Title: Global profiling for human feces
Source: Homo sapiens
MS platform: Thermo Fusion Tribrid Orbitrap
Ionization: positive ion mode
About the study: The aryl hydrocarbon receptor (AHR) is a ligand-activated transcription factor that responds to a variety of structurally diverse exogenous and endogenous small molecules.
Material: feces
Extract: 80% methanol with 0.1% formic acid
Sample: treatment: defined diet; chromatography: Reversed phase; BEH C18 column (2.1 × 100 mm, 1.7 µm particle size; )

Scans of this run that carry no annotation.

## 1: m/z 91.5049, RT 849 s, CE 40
ions = [(57.9352, 306), (59.9307, 1000), (89.0024, 249)]

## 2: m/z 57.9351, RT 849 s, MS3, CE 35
ions = [(52.0154, 1000)]

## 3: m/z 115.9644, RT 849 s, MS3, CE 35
ions = [(50.1661, 873), (52.2697, 964), (53.1557, 899), (54.0185, 816), (57.7352, 834), (59.6666, 867), (61.5482, 912), (62.2494, 1000), (65.1112, 828), (68.4750, 826), (70.6381, 1000), (74.2555, 892), (74.7459, 972), (74.9374, 958), (81.6508, 852), (90.9013, 891), (93.3853, 826), (93.8021, 831)]

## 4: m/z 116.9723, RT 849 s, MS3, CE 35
ions = [(51.4019, 621), (51.4096, 502), (57.9349, 1000)]

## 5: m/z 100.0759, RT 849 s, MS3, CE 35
ions = [(56.0499, 339), (100.0762, 1000)]

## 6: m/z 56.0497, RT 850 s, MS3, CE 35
ions = [(50.7845, 1000), (51.3327, 954), (54.1475, 897)]

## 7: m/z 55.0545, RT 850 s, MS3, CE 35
ions = [(53.7566, 1000)]

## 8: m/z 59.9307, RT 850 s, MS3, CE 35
ions = [(50.2588, 1000), (53.0155, 712), (53.5939, 714), (54.9772, 613), (55.5744, 689)]

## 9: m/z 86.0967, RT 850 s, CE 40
ions = [(63.7771, 74), (86.0967, 1000)]

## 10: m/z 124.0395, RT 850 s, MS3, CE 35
ions = [(56.2843, 75), (78.0342, 283), (80.0497, 458), (96.0448, 131), (105.7505, 97), (124.0394, 1000)]

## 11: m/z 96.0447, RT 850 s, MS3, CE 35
ions = [(77.1211, 76), (78.0347, 192), (96.0444, 1000)]

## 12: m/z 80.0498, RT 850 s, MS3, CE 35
ions = [(53.0390, 171), (56.6228, 48), (58.0605, 40), (80.0496, 1000)]
